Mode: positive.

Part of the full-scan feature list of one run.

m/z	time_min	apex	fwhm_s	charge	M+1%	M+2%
158.969	6.36	6.9e1	9	-	-	-
141.966	6.37	9.6e1	38	-	-	-
729.225	6.44	6.5e1	3	-	-	-
158.970	6.53	6.0e1	3	-	-	-
549.318	6.60	6.0e1	5	-	-	-
158.968	6.76	8.4e1	20	-	-	-
141.966	6.96	1.2e2	38	-	-	-
497.153	6.98	8.7e1	4	-	-	-
158.970	6.98	7.3e1	11	-	-	-
141.968	7.04	9.9e1	5	-	-	-
331.089	7.04	6.5e2	5	1	24	-
141.963	7.04	9.2e1	6	-	-	-
527.167	7.07	2.9e2	7	1	33	-
113.971	7.07	6.1e1	17	-	-	-
301.080	7.10	9.7e1	6	-	-	-
276.214	7.12	2.0e2	6	-	-	-
679.449	7.12	6.7e1	4	-	-	-
257.199	7.12	6.4e1	4	-	-	-
275.207	7.13	7.4e2	6	-	-	-
293.219	7.13	5.4e2	5	-	-	-
710.381	7.13	5.3e2	4	1	69	29
351.223	7.13	3.3e2	4	-	-	-
195.144	7.13	2.3e2	5	1	16	-
713.389	7.13	1.9e2	4	-	-	-
364.141	7.13	1.8e2	5	-	-	-
715.390	7.13	7.9e1	4	-	-	-
149.140	7.13	6.9e1	3	-	-	-
505.365	7.13	6.7e1	3	-	-	-
364.145	7.14	1.7e2	8	1	30	-
294.228	7.14	1.1e2	6	-	-	-
149.139	7.14	7.3e1	7	-	-	-
385.165	7.14	7.0e1	8	-	-	-
266.071	7.15	6.7e1	8	-	-	-
497.152	7.18	6.1e1	6	-	-	-
497.161	7.19	6.3e1	6	1	45	-
527.164	7.26	2.0e2	5	-	-	-
528.174	7.26	6.9e1	3	-	-	-
158.967	7.32	7.1e1	18	-	-	-
158.969	7.41	7.0e1	23	-	-	-
510.206	7.48	6.0e1	4	-	-	-
165.133	7.48	1.4e2	5	-	-	-
147.123	7.48	1.1e2	5	-	-	-
323.089	7.48	7.0e1	3	-	-	-
195.144	7.54	3.2e2	5	1	13	-
385.177	7.54	1.0e2	6	-	-	-
366.162	7.54	8.1e1	7	-	-	-
714.412	7.55	5.4e2	4	1	69	21
295.235	7.55	5.1e2	5	-	-	-
353.242	7.55	3.2e2	6	-	-	-
277.225	7.55	3.1e2	5	1	20	-
149.138	7.55	1.1e2	7	-	-	-
719.424	7.55	9.3e1	4	-	-	-
266.070	7.55	8.4e1	6	-	-	-
387.183	7.55	7.3e1	3	-	-	-
507.378	7.55	6.2e1	3	-	-	-
213.158	7.56	7.8e1	6	-	-	-
612.309	7.57	8.7e1	5	-	-	-
296.243	7.59	6.9e1	4	-	-	-
598.329	7.64	2.1e2	5	-	-	-
599.337	7.64	1.4e2	4	-	-	-
238.073	7.64	9.9e1	7	-	-	-
601.332	7.64	6.1e1	5	-	-	-
179.147	7.65	4.2e2	8	-	-	-
161.138	7.65	3.1e2	7	1	18	-
482.244	7.65	2.3e2	5	-	-	-
483.250	7.65	1.3e2	3	-	-	-
269.092	7.65	9.2e1	3	-	-	-
197.162	7.66	1.3e2	7	-	-	-
180.156	7.66	6.0e1	7	-	-	-
158.968	7.72	6.6e1	8	-	-	-
111.021	7.85	6.8e1	6	-	-	-
301.259	7.88	7.0e1	3	-	-	-
549.315	7.89	3.0e2	8	1	39	7
567.325	7.90	1.7e2	5	-	-	-
638.248	7.90	1.0e2	6	1	57	-
639.251	7.91	6.2e1	4	-	-	-
158.967	7.96	7.2e1	5	-	-	-
141.966	8.18	1.1e2	67	-	-	-
158.968	8.23	8.0e1	21	-	-	-
113.969	8.27	7.1e1	137	-	-	-
141.964	8.41	1.2e2	61	-	-	-
158.968	8.68	8.4e1	22	-	-	-
158.966	8.70	6.6e1	6	-	-	-
158.968	8.80	7.4e1	24	-	-	-
387.187	9.01	8.9e2	19	1	27	-
409.172	9.01	1.2e2	20	-	-	-
105.075	9.01	1.1e2	18	-	-	-
474.260	9.01	7.6e1	10	-	-	-
790.396	9.02	6.9e1	7	-	-	-
404.216	9.03	1.2e2	9	-	-	-
466.234	9.03	1.1e2	9	-	-	-
121.070	9.03	7.3e1	10	-	-	-
418.233	9.06	1.3e2	22	-	-	-
432.249	9.07	1.7e2	21	-	-	-
404.221	9.20	6.5e1	7	-	-	-
158.968	9.39	6.6e1	14	-	-	-
158.968	9.50	6.9e1	24	-	-	-
346.306	10.15	6.6e1	18	1	28	-
497.322	10.16	1.3e2	25	-	-	-
730.300	10.17	1.1e2	5	-	-	-
354.282	10.17	8.4e1	6	-	-	-
659.374	10.18	1.2e2	8	-	-	-
390.328	10.19	7.0e1	5	-	-	-
694.414	10.21	1.6e2	12	-	-	-
731.302	10.21	7.3e1	11	1	36	-
404.346	10.23	8.5e1	7	1	31	-
476.287	10.28	1.8e2	8	-	-	-
381.273	10.29	9.7e1	9	-	-	-
390.332	10.32	1.0e2	19	-	-	-
520.291	10.37	1.2e2	7	-	-	-
497.318	10.43	1.2e2	5	-	-	-
404.344	10.44	7.1e1	5	-	-	-
730.295	10.45	1.9e2	13	1	61	-
694.410	10.47	2.9e2	13	-	-	-
659.378	10.48	1.0e2	5	-	-	-
335.266	10.49	1.3e2	12	-	-	-
261.228	10.49	1.0e2	10	-	-	-
695.415	10.49	1.2e2	15	-	-	-
353.277	10.50	5.6e2	12	1	28	-
699.365	10.50	3.0e2	12	1	34	-
515.330	10.50	6.3e1	12	-	-	-
367.156	10.51	1.0e2	24	-	-	-
476.286	10.54	3.8e2	14	1	28	-
477.292	10.59	1.0e2	12	-	-	-
518.330	10.60	1.0e3	12	1	31	-
141.966	10.71	7.9e1	33	-	-	-
730.289	10.76	7.4e1	5	1	53	-
519.334	10.89	1.3e2	7	-	-	-
277.224	10.92	2.4e2	19	-	-	-
112.020	10.94	7.7e1	76	1	13	-
505.263	10.95	6.9e1	16	-	-	-
479.309	11.10	1.6e2	7	1	25	-
522.355	11.13	1.2e2	2	-	-	-
635.208	11.15	6.6e1	10	-	-	-
141.966	11.20	6.0e1	5	-	-	-
497.319	11.20	8.3e1	5	-	-	-
522.308	11.21	2.8e2	8	-	-	-
546.369	11.26	8.4e1	8	-	-	-
505.267	11.26	6.6e1	5	-	-	-
522.300	11.27	2.8e2	5	-	-	-
487.255	11.27	1.8e2	13	1	27	-
537.308	11.27	1.1e2	5	-	-	-
333.252	11.28	2.0e2	27	1	23	-
469.244	11.30	8.5e1	10	-	-	-
478.298	11.33	1.3e3	14	1	27	-
335.269	11.33	1.7e2	39	-	-	-
522.328	11.39	3.1e2	4	-	-	-
521.350	11.40	9.0e2	11	-	-	-
452.253	11.41	7.4e1	9	-	-	-
520.342	11.42	2.8e3	12	-	-	-
579.293	11.42	2.3e2	13	1	32	-
522.334	11.45	2.8e2	4	-	-	-
353.277	11.48	4.5e2	12	1	26	-
580.303	11.48	7.0e1	7	-	-	-
1051.629	11.48	6.9e1	8	1	66	-
537.312	11.48	2.3e2	13	-	-	-
560.388	11.48	1.2e2	9	-	-	-
597.315	11.48	7.2e1	21	-	-	-
546.370	11.49	1.4e2	10	-	-	-
532.360	11.49	1.2e2	10	1	35	-
497.316	11.49	7.7e1	3	-	-	-
261.228	11.50	8.8e1	11	-	-	-
337.282	11.53	1.1e2	12	-	-	-
538.313	11.53	7.0e1	12	-	-	-
522.306	11.58	2.2e2	6	-	-	-
141.965	11.60	6.2e1	19	-	-	-
279.240	11.64	9.6e1	12	-	-	-
579.295	11.69	1.0e2	9	-	-	-
489.280	11.73	6.0e1	3	-	-	-
261.231	11.74	6.4e1	10	-	-	-
279.244	11.76	7.8e1	8	-	-	-
537.306	11.76	7.7e1	4	-	-	-
433.245	11.79	6.1e1	12	-	-	-
141.968	11.86	6.6e1	9	-	-	-
528.423	11.90	7.9e1	11	-	-	-
335.280	11.93	2.3e2	20	-	-	-
454.382	11.93	7.0e1	6	-	-	-
401.299	11.94	1.7e2	19	1	24	-
379.320	11.94	1.0e2	4	-	-	-
396.342	11.94	1.0e2	9	1	24	-
380.345	11.94	9.7e1	3	-	-	-
366.332	11.94	9.5e1	19	-	-	-
423.339	11.94	6.5e1	11	-	-	-
440.368	11.95	1.3e2	18	-	-	-
336.299	11.95	7.8e1	13	-	-	-
380.341	11.96	1.0e2	18	-	-	-
445.324	11.96	9.2e1	17	-	-	-
141.965	11.96	6.2e1	5	-	-	-
357.271	11.97	1.4e2	20	-	-	-
379.315	11.97	1.2e2	16	-	-	-
424.364	11.97	8.5e1	8	-	-	-
410.358	11.99	9.7e1	14	1	28	-
579.299	11.99	9.0e1	14	1	29	-
424.370	11.99	8.0e1	15	-	-	-
455.313	12.00	7.7e1	3	-	-	-
496.348	12.06	7.7e2	19	1	28	-
498.385	12.06	7.2e1	3	-	-	-
141.965	12.12	6.6e1	9	-	-	-
498.375	12.13	7.6e1	5	-	-	-
379.312	12.17	6.8e1	6	-	-	-
440.373	12.19	7.0e1	3	-	-	-
480.323	12.35	6.3e1	7	-	-	-
522.365	12.41	5.3e2	12	1	32	-
139.994	12.41	6.3e1	22	-	-	-
141.970	12.49	6.1e1	4	-	-	-
523.367	12.54	1.0e2	6	-	-	-
141.968	12.67	6.8e1	6	-	-	-
429.330	12.76	7.3e1	24	-	-	-
338.286	13.01	6.6e1	8	-	-	-
337.283	13.04	2.5e2	27	-	-	-
417.252	13.09	9.0e1	19	-	-	-
139.994	13.10	6.3e1	25	-	-	-
338.290	13.11	6.2e1	4	-	-	-
435.259	13.17	6.4e1	15	1	23	-
311.266	13.28	5.1e2	33	-	-	-
465.272	13.28	2.2e2	31	-	-	-
447.261	13.33	1.7e2	33	-	-	-
539.207	13.33	1.0e2	10	-	-	-
312.272	13.34	1.2e2	16	-	-	-
483.280	13.34	1.0e2	17	-	-	-
505.267	13.35	8.6e1	28	-	-	-
270.106	13.39	6.4e1	17	-	-	-
483.286	13.43	9.3e1	8	-	-	-
139.995	13.49	6.0e1	20	-	-	-
483.281	13.56	7.9e1	11	-	-	-
539.201	13.58	9.6e1	16	-	-	-
417.251	13.61	7.8e1	21	-	-	-
312.272	13.65	9.9e1	7	-	-	-
336.338	13.69	6.8e1	9	-	-	-
336.333	13.71	6.3e1	7	-	-	-
111.524	13.84	6.3e1	39	-	-	-
139.995	13.91	7.4e1	29	-	-	-
100.512	13.94	6.0e1	125	-	-	-
184.993	13.99	6.6e1	29	-	-	-
466.274	14.01	1.0e2	5	-	-	-
311.268	14.06	1.4e2	5	-	-	-
505.269	14.07	1.0e2	9	-	-	-
352.331	14.08	1.0e2	5	-	-	-
447.261	14.10	4.6e2	45	1	29	-
311.268	14.10	1.5e2	29	-	-	-
465.271	14.11	5.4e2	45	1	27	-
279.239	14.11	5.2e2	8	1	26	-
539.203	14.11	1.3e2	44	-	-	-
335.162	14.12	2.0e2	9	-	-	-
337.159	14.12	8.3e1	10	-	-	-
270.103	14.14	1.1e2	19	2	32	-
483.287	14.17	7.1e1	24	-	-	-
466.278	14.19	1.4e2	18	-	-	-
711.485	14.19	7.0e1	4	-	-	-
733.464	14.21	7.6e1	9	-	-	-
711.478	14.23	6.8e1	6	-	-	-
466.272	14.24	1.2e2	4	-	-	-
531.417	14.25	1.2e2	10	-	-	-
467.282	14.26	6.4e1	10	1	30	-
507.288	14.36	6.4e1	4	-	-	-
541.208	14.37	1.1e2	33	-	-	-
449.273	14.39	6.2e1	10	-	-	-
507.279	14.40	6.3e1	4	-	-	-
270.105	14.41	9.0e1	20	-	-	-
467.282	14.41	7.6e1	8	-	-	-
184.993	14.42	6.5e1	18	-	-	-
466.273	14.45	9.8e1	8	-	-	-
467.290	14.47	8.2e1	4	-	-	-
314.290	14.48	7.2e1	6	-	-	-
485.300	14.49	6.3e1	12	-	-	-
313.283	14.50	2.8e2	53	1	26	-
448.268	14.50	8.7e1	10	-	-	-
256.272	14.59	2.5e2	8	1	21	-
466.280	14.62	9.4e1	20	-	-	-
466.273	14.63	9.2e1	5	-	-	-
311.270	14.64	1.1e2	9	-	-	-
654.351	14.65	9.6e1	3	-	-	-
682.378	14.65	6.2e1	5	-	-	-
637.316	14.65	5.0e2	5	1	42	11
737.380	14.65	8.0e1	5	-	-	-
505.265	14.66	9.6e1	16	-	-	-
539.207	14.69	9.3e1	8	1	38	92
541.217	14.77	8.1e1	8	-	-	-
282.287	14.84	4.2e2	7	1	22	-
507.283	14.84	6.3e1	18	-	-	-
467.288	14.86	6.3e1	8	-	-	-
184.993	14.88	8.7e1	17	-	-	-
140.998	14.89	6.4e1	3	-	-	-
507.277	14.96	8.5e1	8	1	32	-
243.893	14.96	8.3e1	15	-	-	-
337.178	14.98	2.2e2	6	1	21	42
354.350	15.00	7.3e1	6	1	25	-
541.218	15.03	6.6e1	11	-	-	-
308.307	15.08	1.0e2	3	-	-	-
143.967	15.09	1.0e2	27	-	-	-
541.212	15.12	6.4e1	3	-	-	-
243.894	15.13	9.7e1	26	1	21	38
182.971	15.13	7.1e1	12	-	-	-
507.281	15.14	1.1e2	16	-	-	-
141.988	15.14	1.0e2	20	-	-	-
112.020	15.14	3.9e2	51	-	-	-
184.993	15.16	1.1e2	51	-	-	-
111.020	15.17	7.5e2	60	-	-	-
100.513	15.17	2.0e2	46	-	-	-
140.999	15.17	7.7e1	17	-	-	-
139.994	15.19	1.7e2	49	-	-	-
144.988	15.20	6.3e1	16	-	-	-
182.969	15.20	6.9e1	6	-	-	-
591.270	15.21	6.8e1	5	-	-	-
111.526	15.22	1.3e2	48	-	-	-
113.021	15.24	9.0e1	39	-	-	-
143.966	15.26	9.2e1	30	-	-	-
182.972	15.28	6.6e1	28	-	-	-
593.286	15.30	8.2e2	5	1	40	10
112.523	15.30	7.8e1	44	-	-	-
334.317	15.39	1.2e2	5	-	-	-
243.897	15.40	8.6e1	5	-	-	-
141.988	15.44	6.6e1	6	-	-	-
334.324	15.51	7.2e1	5	-	-	-
243.896	15.54	8.1e1	13	-	-	-
578.574	15.61	6.3e1	9	-	-	-
384.360	15.66	6.8e1	10	-	-	-
338.352	15.67	1.9e2	10	1	25	-
406.339	15.68	9.9e1	8	-	-	-
101.076	15.69	8.2e1	36	-	-	-
578.573	15.71	6.4e1	15	-	-	-
841.532	15.71	6.3e1	4	1	64	-
144.990	15.72	6.6e1	25	-	-	-
395.232	15.78	2.3e2	5	1	22	39
568.591	15.80	6.2e1	9	-	-	-
564.559	15.81	6.3e1	24	-	-	-
580.590	15.83	6.6e1	33	-	-	-
592.585	15.85	6.2e1	7	-	-	-
564.563	15.91	6.5e1	7	-	-	-
285.307	15.94	2.4e2	4	1	12	-
284.299	15.95	9.0e2	3	-	-	-
228.205	15.99	7.6e1	4	-	-	-
310.294	16.02	2.2e3	3	-	-	-
311.318	16.02	1.2e3	4	1	15	-
293.293	16.02	2.5e2	5	-	-	-
310.743	16.02	2.1e2	3	-	-	-
619.622	16.02	2.0e2	4	1	57	21
367.296	16.02	1.3e2	4	-	-	-
310.822	16.02	1.2e2	3	-	-	-
222.156	16.02	7.3e1	4	-	-	-
578.567	16.02	6.0e1	4	-	-	-
566.572	16.03	6.3e1	8	1	50	-
582.607	16.03	6.2e1	6	-	-	-
608.624	16.05	6.8e1	17	-	-	-
336.327	16.17	1.5e3	3	-	-	-
337.340	16.17	5.1e2	4	-	-	-
319.309	16.17	4.1e2	4	-	-	-
338.353	16.17	1.3e2	11	-	-	-
592.592	16.17	6.0e1	14	-	-	-
268.242	16.18	7.3e1	3	-	-	-
144.989	16.25	8.5e1	43	-	-	-
336.335	16.29	1.8e2	6	-	-	-
594.599	16.29	6.0e1	5	-	-	-
594.610	16.29	6.0e1	9	-	-	-
610.199	16.40	7.4e1	9	-	-	-
324.336	16.51	2.7e2	4	1	23	-
101.075	16.56	1.6e2	68	-	-	-
144.988	16.56	7.6e1	22	-	-	-
413.276	16.65	8.2e2	3	1	26	-
391.293	16.65	6.7e2	4	1	25	-
149.029	16.65	1.8e2	3	-	-	-
803.557	16.65	1.5e2	3	1	60	-
436.356	16.65	6.0e1	3	-	-	-
393.307	16.68	2.2e2	4	-	-	-
371.328	16.68	7.4e1	5	1	26	-
394.317	16.68	6.9e1	3	-	-	-
413.280	16.79	1.2e2	11	-	-	-
536.177	16.79	8.6e1	5	-	-	-
406.337	16.98	6.2e2	3	-	-	-
407.346	16.98	1.7e2	3	-	-	-
284.196	16.98	1.1e2	4	-	-	-
374.317	16.98	9.6e1	4	-	-	-
360.341	16.98	8.0e1	4	-	-	-
675.686	16.99	5.0e3	4	1	46	11
339.337	16.99	2.4e3	3	-	-	-
338.887	16.99	1.8e3	3	-	-	-
338.783	16.99	1.8e3	3	-	-	-
321.321	16.99	7.3e2	3	-	-	-
340.371	16.99	2.8e2	5	-	-	-
322.328	16.99	1.9e2	4	-	-	-
697.677	16.99	9.0e1	4	-	-	-
303.316	16.99	8.0e1	3	-	-	-
649.672	16.99	6.7e1	4	-	-	-
338.308	17.00	2.6e3	3	-	-	-
338.625	17.00	4.8e2	4	-	-	-
312.336	17.00	3.4e2	5	1	24	-
392.324	17.00	6.9e1	3	-	-	-
376.331	17.00	6.5e1	3	-	-	-
266.181	17.01	2.5e2	5	-	-	-
250.186	17.01	2.8e2	7	1	21	-
228.203	17.01	2.7e2	6	-	-	-
580.593	17.08	6.4e1	6	-	-	-
608.622	17.09	6.9e1	7	-	-	-
764.554	17.10	1.3e2	6	-	-	-
708.524	17.11	1.2e2	3	1	37	-
620.620	17.11	6.9e1	7	-	-	-
622.641	17.11	6.0e1	6	-	-	-
750.535	17.12	2.5e2	5	1	52	16
663.471	17.12	8.4e1	5	1	50	24
742.505	17.12	8.4e1	6	1	58	-
